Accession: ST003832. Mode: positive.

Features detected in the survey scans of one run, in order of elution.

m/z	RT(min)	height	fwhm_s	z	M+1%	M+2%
625.114	10.33	2.0e5	15	-	-	-
323.108	10.33	2.0e5	16	-	-	-
757.087	10.33	1.8e5	15	1	27	25
144.066	10.33	1.4e5	18	-	-	-
178.123	10.33	1.4e5	124	-	-	-
653.049	10.33	1.1e5	19	1	66	-
205.045	10.33	1.0e5	15	-	-	-
423.032	10.33	9.9e4	13	-	-	-
249.119	10.33	9.3e4	15	-	-	-
461.358	10.33	8.3e4	72	-	-	-
617.148	10.33	7.5e4	13	-	-	-
126.055	10.33	6.1e4	36	-	-	-
473.264	10.33	5.6e4	51	-	-	-
145.063	10.33	5.5e4	15	-	-	-
457.303	10.33	5.4e4	30	-	-	-
356.129	10.33	3.6e4	15	-	-	-
240.142	10.33	3.5e4	20	-	-	-
289.055	10.33	3.4e4	9	-	-	-
652.052	10.35	9.0e4	19	-	-	-
259.105	10.35	7.0e4	15	-	-	-
236.076	10.35	4.8e4	29	-	-	-
139.018	10.35	3.7e4	21	-	-	-
210.061	10.38	2.3e5	20	-	-	-
192.050	10.38	1.9e5	24	-	-	-
360.113	10.38	9.4e4	21	-	-	-
324.092	10.38	7.3e4	30	-	-	-
235.056	10.38	5.9e4	14	-	-	-
236.998	10.38	5.3e4	33	-	-	-
418.005	10.38	5.1e4	24	-	-	-
315.079	10.38	4.8e4	14	-	-	-
229.022	10.38	3.8e4	17	-	-	-
248.048	10.38	3.4e4	8	-	-	-
224.128	10.40	1.1e5	522	-	-	-
243.026	10.40	6.3e4	11	-	-	-
292.113	10.40	6.1e4	29	-	-	-
347.167	10.40	5.7e4	14	-	-	-
143.082	10.40	4.7e4	57	-	-	-
76.021	10.40	4.2e4	41	-	-	-
262.151	10.40	4.0e4	18	-	-	-
124.018	10.40	3.6e4	12	-	-	-
241.031	10.43	4.7e5	14	-	-	-
275.086	10.43	3.8e5	12	1	13	-
251.041	10.43	3.7e5	14	-	-	-
248.042	10.43	2.3e5	14	-	-	-
287.001	10.43	9.5e4	14	-	-	-
250.044	10.43	7.4e4	12	-	-	-
174.998	10.43	5.7e4	29	-	-	-
276.119	10.43	4.8e4	23	-	-	-
164.143	10.43	4.2e4	105	-	-	-
156.987	10.43	3.9e4	21	-	-	-
434.334	10.43	3.6e4	38	-	-	-
271.027	10.45	3.3e5	15	-	-	-
136.062	10.45	3.1e5	54	-	-	-
235.092	10.45	1.7e5	18	-	-	-
230.140	10.45	1.7e5	208	-	-	-
277.139	10.45	1.6e5	11	-	-	-
213.048	10.45	1.4e5	24	-	-	-
163.071	10.45	7.8e4	14	-	-	-
290.269	10.45	7.5e4	205	-	-	-
263.013	10.45	4.0e4	20	-	-	-
280.136	10.45	3.8e4	57	-	-	-
255.008	10.48	1.3e5	21	-	-	-
233.026	10.48	9.8e4	33	-	-	-
492.007	10.48	4.3e4	14	-	-	-
346.046	10.48	3.7e4	24	-	-	-
268.103	10.50	5.8e4	20	-	-	-
260.076	10.50	5.4e4	26	-	-	-
424.089	10.50	4.1e4	33	-	-	-
351.048	10.50	3.7e4	14	-	-	-
207.017	10.50	3.7e4	51	-	-	-
141.066	10.50	3.7e4	51	-	-	-
232.140	10.53	2.3e5	18	1	10	-
442.099	10.53	7.7e4	54	-	-	-
263.146	10.53	4.1e4	32	-	-	-
70.065	10.53	4.1e4	33	-	-	-
414.076	10.55	6.4e4	14	-	-	-
142.027	10.55	3.9e4	18	-	-	-
365.068	10.58	1.2e5	32	-	-	-
204.134	10.58	6.7e4	23	-	-	-
221.077	10.60	2.5e5	18	-	-	-
367.093	10.60	1.6e5	50	-	-	-
209.003	10.60	5.9e4	14	-	-	-
92.071	10.60	5.2e4	27	-	-	-
243.059	10.60	3.9e4	11	-	-	-
868.137	10.63	7.5e4	14	-	-	-
221.003	10.63	5.4e4	17	-	-	-
204.050	10.63	4.7e4	14	-	-	-
70.065	10.65	9.0e4	12	-	-	-
263.108	10.65	6.6e4	15	-	-	-
285.105	10.65	3.9e4	9	-	-	-
319.160	10.68	8.7e4	15	-	-	-
264.121	10.68	6.2e4	12	-	-	-
379.072	10.68	5.8e4	12	-	-	-
830.341	10.68	5.5e4	11	-	-	-
199.108	10.68	4.6e4	17	-	-	-
290.145	10.71	2.9e5	12	1	13	-
262.103	10.71	1.6e5	26	-	-	-
118.079	10.71	1.0e5	32	-	-	-
157.080	10.71	6.8e4	26	-	-	-
245.056	10.71	5.9e4	14	-	-	-
110.071	10.71	4.2e4	39	-	-	-
131.047	10.73	2.9e5	6	-	-	-
250.051	10.73	1.1e5	29	-	-	-
319.063	10.73	7.0e4	20	-	-	-
289.053	10.73	3.8e4	17	-	-	-
270.069	10.73	3.7e4	15	-	-	-
138.076	10.73	3.4e4	23	-	-	-
234.077	10.76	4.5e5	20	1	9	-
232.043	10.76	3.8e5	17	-	-	-
231.011	10.76	3.6e5	18	-	-	-
335.073	10.76	3.3e5	14	1	13	-
281.030	10.76	2.1e5	11	-	-	-
387.070	10.76	1.9e5	11	-	-	-
262.139	10.76	1.8e5	12	1	19	-
248.087	10.76	1.6e5	15	-	-	-
357.055	10.76	1.1e5	12	-	-	-
301.052	10.76	1.1e5	14	-	-	-
328.063	10.76	8.4e4	14	-	-	-
164.085	10.76	6.3e4	33	-	-	-
385.003	10.76	6.1e4	12	-	-	-
411.061	10.76	6.1e4	15	-	-	-
317.047	10.76	5.7e4	14	-	-	-
246.001	10.76	4.7e4	18	-	-	-
162.009	10.76	4.0e4	39	-	-	-
308.109	10.76	3.8e4	32	-	-	-
487.165	10.76	3.6e4	9	-	-	-
347.058	10.78	2.0e5	18	-	-	-
214.032	10.78	1.5e5	14	-	-	-
304.161	10.78	1.5e5	14	-	-	-
391.101	10.78	1.0e5	11	-	-	-
307.026	10.78	5.9e4	15	-	-	-
261.120	10.78	5.7e4	20	-	-	-
386.074	10.78	5.1e4	11	-	-	-
500.023	10.78	5.0e4	18	-	-	-
341.011	10.78	4.4e4	14	-	-	-
308.072	10.78	4.3e4	23	-	-	-
386.146	10.78	4.2e4	9	-	-	-
134.118	10.78	3.9e4	42	-	-	-
178.071	10.78	3.8e4	53	-	-	-
306.075	10.78	3.6e4	50	-	-	-
327.091	10.78	3.6e4	8	-	-	-
270.148	10.81	3.8e5	72	1	12	-
285.093	10.81	6.6e4	17	-	-	-
247.042	10.81	5.9e4	17	-	-	-
482.997	10.81	4.6e4	32	-	-	-
382.114	10.81	4.4e4	12	-	-	-
333.086	10.81	3.9e4	63	-	-	-
381.051	10.81	3.6e4	8	-	-	-
131.047	10.83	2.9e5	21	-	-	-
322.070	10.83	2.6e5	12	-	-	-
230.027	10.83	1.6e5	17	-	-	-
339.096	10.83	1.5e5	11	-	-	-
418.058	10.83	1.1e5	11	1	35	-
311.095	10.83	1.1e5	78	-	-	-
260.197	10.83	9.2e4	15	-	-	-
246.060	10.83	5.7e4	29	-	-	-
160.060	10.83	5.1e4	57	-	-	-
198.097	10.83	4.3e4	14	-	-	-
310.095	10.86	8.3e4	63	-	-	-
150.998	10.86	6.8e4	15	-	-	-
222.982	10.86	5.0e4	12	-	-	-
178.993	10.86	3.6e4	9	-	-	-
462.066	10.86	3.4e4	9	-	-	-
276.155	10.88	5.2e4	11	-	-	-
389.129	10.88	3.6e4	12	-	-	-
176.139	10.91	9.5e4	38	-	-	-
710.035	10.93	1.0e5	11	1	37	59
618.698	10.93	4.9e4	8	-	-	-
529.987	10.96	2.5e5	11	-	-	-
553.947	10.96	4.1e4	11	-	-	-
589.951	10.96	3.5e4	8	-	-	-
551.970	10.96	3.4e4	8	-	-	-
149.056	10.98	2.2e5	33	-	-	-
551.953	10.98	8.0e4	11	-	-	-
569.963	10.98	5.1e4	11	-	-	-
383.129	10.98	4.3e4	8	-	-	-
706.002	10.98	3.7e4	8	-	-	-
706.081	11.01	4.0e5	27	-	-	-
618.197	11.01	3.5e5	31	-	-	-
705.938	11.01	3.3e5	18	-	-	-
706.367	11.01	3.0e5	28	-	-	-
525.030	11.01	1.6e5	19	-	-	-
823.761	11.01	1.3e5	30	-	-	-
589.009	11.01	1.0e5	15	-	-	-
273.037	11.01	9.6e4	19	-	-	-
567.969	11.01	9.3e4	17	-	-	-
139.018	11.01	9.2e4	24	-	-	-
767.160	11.01	6.4e4	11	-	-	-
175.181	11.01	5.8e4	44	-	-	-
905.643	11.01	5.2e4	15	-	-	-
166.065	11.01	4.1e4	42	-	-	-
157.134	11.01	3.7e4	66	-	-	-
180.045	11.01	3.7e4	20	-	-	-
824.426	11.01	3.5e4	23	-	-	-
830.423	11.03	2.9e5	24	3	75	-
383.115	11.03	2.3e5	15	-	-	-
512.001	11.03	1.9e5	18	-	-	-
823.594	11.03	1.5e5	18	3	87	-
261.071	11.03	1.4e5	13	-	-	-
380.111	11.03	1.2e5	15	-	-	-
574.990	11.03	1.2e5	15	-	-	-
546.999	11.03	1.2e5	16	1	31	57
627.948	11.03	1.1e5	22	-	-	-
533.964	11.03	1.0e5	19	-	-	-
830.173	11.03	6.7e4	26	-	-	-
591.004	11.03	5.7e4	15	-	-	-
507.971	11.03	4.8e4	15	-	-	-
563.922	11.03	4.7e4	16	-	-	-
363.032	11.03	4.3e4	24	-	-	-
905.825	11.06	1.3e5	21	-	-	-
759.974	11.06	1.2e5	30	-	-	-
278.087	11.06	9.2e4	21	-	-	-
203.066	11.06	6.9e4	90	-	-	-
629.943	11.06	6.7e4	33	-	-	-
153.993	11.06	6.7e4	24	-	-	-
97.991	11.06	5.5e4	27	-	-	-
259.044	11.06	4.9e4	10	-	-	-
227.054	11.06	4.7e4	24	-	-	-
274.055	11.06	4.3e4	15	-	-	-
400.243	11.06	4.2e4	36	-	-	-
205.082	11.08	1.3e5	16	-	-	-
172.116	11.08	1.3e5	59	-	-	-
706.797	11.08	9.6e4	21	-	-	-
988.313	11.08	9.2e4	25	-	-	-
200.055	11.08	8.6e4	12	-	-	-
527.023	11.08	7.3e4	16	-	-	-
562.919	11.08	5.0e4	22	-	-	-
184.141	11.08	4.8e4	25	-	-	-
182.045	11.08	4.8e4	13	-	-	-
360.139	11.08	4.3e4	24	-	-	-
167.034	11.08	4.0e4	104	-	-	-
618.072	11.11	4.4e5	27	-	-	-
342.102	11.11	3.3e5	15	1	13	-
830.507	11.11	3.0e5	25	-	-	-
618.322	11.11	2.4e5	22	-	-	-
601.952	11.11	1.6e5	16	1	19	43
706.653	11.11	1.6e5	27	-	-	-
560.924	11.11	1.1e5	18	-	-	-
823.427	11.11	1.1e5	24	-	-	-
212.106	11.11	7.9e4	57	-	-	-
241.067	11.11	7.5e4	24	-	-	-
413.103	11.11	7.1e4	24	-	-	-
231.061	11.11	6.5e4	28	-	-	-
824.263	11.11	6.3e4	9	-	-	-
829.172	11.11	6.3e4	13	-	-	-
249.060	11.11	6.1e4	6	-	-	-
305.050	11.11	5.9e4	19	-	-	-
987.912	11.11	5.1e4	21	-	-	-
276.071	11.11	4.3e4	12	-	-	-
382.097	11.11	4.2e4	25	-	-	-
162.040	11.11	4.2e4	15	-	-	-
128.034	11.11	4.1e4	18	-	-	-
193.134	11.11	4.0e4	101	-	-	-
345.043	11.11	3.6e4	24	-	-	-
174.040	11.13	2.8e5	25	-	-	-
192.050	11.13	2.7e5	24	-	-	-
706.510	11.13	2.5e5	22	-	-	-
766.697	11.13	2.1e5	13	-	-	-
224.076	11.13	1.9e5	37	-	-	-
617.696	11.13	1.4e5	28	-	-	-
906.281	11.13	1.1e5	24	-	-	-
463.112	11.13	9.6e4	18	-	-	-
165.051	11.13	9.5e4	19	-	-	-
705.794	11.13	9.0e4	28	-	-	-
323.108	11.13	6.8e4	22	-	-	-
439.020	11.13	6.6e4	18	-	-	-
831.757	11.13	6.3e4	15	-	-	-
201.039	11.13	6.1e4	21	-	-	-
219.050	11.13	6.0e4	13	-	-	-
349.087	11.13	5.8e4	16	-	-	-
426.090	11.13	5.1e4	9	-	-	-
81.998	11.13	5.1e4	13	-	-	-
184.009	11.13	4.9e4	16	-	-	-
272.037	11.13	4.8e4	21	-	-	-
175.071	11.13	3.5e4	21	-	-	-
348.070	11.16	3.6e5	22	1	12	43
190.035	11.16	1.8e5	22	-	-	-
225.072	11.16	1.6e5	24	-	-	-
208.045	11.16	1.4e5	24	-	-	-
766.622	11.16	1.4e5	22	-	-	-
618.573	11.16	1.2e5	15	-	-	-
830.257	11.16	1.2e5	28	-	-	-
906.097	11.16	1.1e5	34	-	-	-
200.040	11.16	1.1e5	19	-	-	-
831.924	11.16	9.3e4	21	-	-	-
753.970	11.16	9.1e4	24	-	-	-
761.970	11.16	7.0e4	28	-	-	-
454.997	11.16	6.6e4	27	-	-	-
708.796	11.16	6.3e4	28	-	-	-
319.029	11.16	6.2e4	46	-	-	-
294.081	11.16	6.2e4	24	-	-	-
97.027	11.16	5.8e4	21	-	-	-
226.044	11.16	5.5e4	16	-	-	-
410.122	11.16	5.4e4	15	-	-	-
160.097	11.16	5.3e4	129	-	-	-
437.092	11.16	4.6e4	19	-	-	-
172.024	11.16	4.4e4	25	-	-	-
216.018	11.16	4.3e4	16	-	-	-
537.166	11.16	4.2e4	266	-	-	-
755.964	11.16	4.1e4	24	-	-	-
307.065	11.16	3.8e4	15	-	-	-
712.220	11.16	3.7e4	16	-	-	-
584.088	11.18	4.7e5	15	-	-	-
706.224	11.18	3.6e5	25	-	-	-
422.035	11.18	3.6e5	16	-	-	-
239.139	11.18	3.4e5	59	-	-	-
617.821	11.18	3.2e5	25	-	-	-
529.987	11.18	3.0e5	24	-	-	-
207.061	11.18	2.9e5	16	-	-	-
766.774	11.18	2.4e5	16	-	-	-
830.340	11.18	1.7e5	21	2	98	-
194.085	11.18	1.7e5	60	-	-	-
712.077	11.18	1.4e5	9	-	-	-
137.059	11.18	1.4e5	21	-	-	-
184.065	11.18	1.2e5	27	-	-	-
708.652	11.18	1.2e5	12	-	-	-
708.509	11.18	1.1e5	31	-	-	-
712.005	11.18	1.1e5	15	-	-	-
619.821	11.18	1.1e5	13	-	-	-
97.029	11.18	1.1e5	18	-	-	-
619.946	11.18	1.1e5	15	2	48	-
256.263	11.18	1.0e5	18	-	-	-
824.096	11.18	9.4e4	21	-	-	-
905.735	11.18	8.1e4	42	-	-	-
184.067	11.18	8.0e4	25	-	-	-
683.070	11.18	7.8e4	12	-	-	-
281.099	11.18	7.4e4	49	-	-	-
711.934	11.18	6.9e4	18	-	-	-
831.008	11.18	6.7e4	31	-	-	-
568.059	11.18	5.9e4	16	-	-	-
213.094	11.18	5.8e4	43	-	-	-
228.123	11.18	5.6e4	56	-	-	-
173.056	11.18	5.6e4	28	-	-	-
708.076	11.18	5.3e4	19	-	-	-
708.937	11.18	5.0e4	18	-	-	-
545.960	11.18	4.8e4	37	-	-	-
257.044	11.18	4.3e4	15	-	-	-
745.992	11.18	4.2e4	21	-	-	-
913.000	11.18	4.2e4	13	-	-	-
146.045	11.18	4.1e4	24	-	-	-
124.024	11.18	4.0e4	13	-	-	-
228.090	11.18	3.4e4	27	-	-	-
423.032	11.21	4.6e5	16	1	13	-
191.066	11.21	2.7e5	19	-	-	-
340.087	11.21	1.8e5	19	-	-	-
279.071	11.21	1.6e5	27	-	-	-
484.129	11.21	1.5e5	37	1	24	-
620.071	11.21	1.4e5	18	-	-	-
905.917	11.21	1.4e5	21	-	-	-
766.928	11.21	1.3e5	16	-	-	-
191.019	11.21	1.2e5	16	-	-	-
458.022	11.21	1.2e5	21	-	-	-
766.852	11.21	1.2e5	27	-	-	-
767.006	11.21	1.1e5	33	-	-	-
481.123	11.21	1.0e5	21	-	-	-
906.190	11.21	1.0e5	25	-	-	-
620.197	11.21	9.6e4	13	-	-	-
831.840	11.21	8.5e4	27	-	-	-
988.513	11.21	5.7e4	27	-	-	-
144.029	11.21	5.0e4	42	-	-	-
427.988	11.21	5.0e4	21	-	-	-
388.108	11.21	4.9e4	6	-	-	-
322.077	11.21	4.2e4	16	-	-	-
332.061	11.21	4.1e4	19	-	-	-
760.975	11.21	4.0e4	28	-	-	-
189.051	11.21	3.7e4	21	-	-	-
334.076	11.23	4.8e5	13	1	12	-
369.100	11.23	2.5e5	13	-	-	-
261.060	11.23	2.5e5	19	-	-	-
288.071	11.23	2.2e5	22	-	-	-
618.448	11.23	1.9e5	24	-	-	-
177.039	11.23	1.3e5	21	-	-	-
590.041	11.23	1.2e5	18	-	-	-
708.366	11.23	9.4e4	28	-	-	-
766.544	11.23	9.2e4	19	-	-	-
266.088	11.23	8.9e4	52	-	-	-
767.084	11.23	8.7e4	16	-	-	-
336.056	11.23	8.3e4	46	-	-	-
163.075	11.23	7.0e4	88	-	-	-
988.112	11.23	6.3e4	24	-	-	-
996.608	11.23	4.5e4	10	-	-	-
567.062	11.23	4.4e4	13	-	-	-
313.051	11.23	4.3e4	12	-	-	-
351.103	11.23	4.2e4	12	-	-	-
284.294	11.23	3.9e4	51	-	-	-
830.591	11.26	3.2e5	30	-	-	-
366.096	11.26	3.2e5	16	1	15	-
906.007	11.26	1.7e5	24	-	-	-
476.033	11.26	1.1e5	28	-	-	-
356.058	11.26	5.9e4	19	-	-	-
766.466	11.26	5.2e4	22	-	-	-
823.259	11.26	4.3e4	9	-	-	-
441.067	11.28	3.3e5	36	-	-	-
830.674	11.28	2.6e5	24	-	-	-
382.078	11.28	1.7e5	22	-	-	-
351.066	11.28	1.2e5	13	-	-	-
589.044	11.28	1.0e5	18	-	-	-
176.038	11.28	6.0e4	10	-	-	-
364.065	11.28	5.2e4	15	-	-	-
301.066	11.28	4.3e4	33	-	-	-
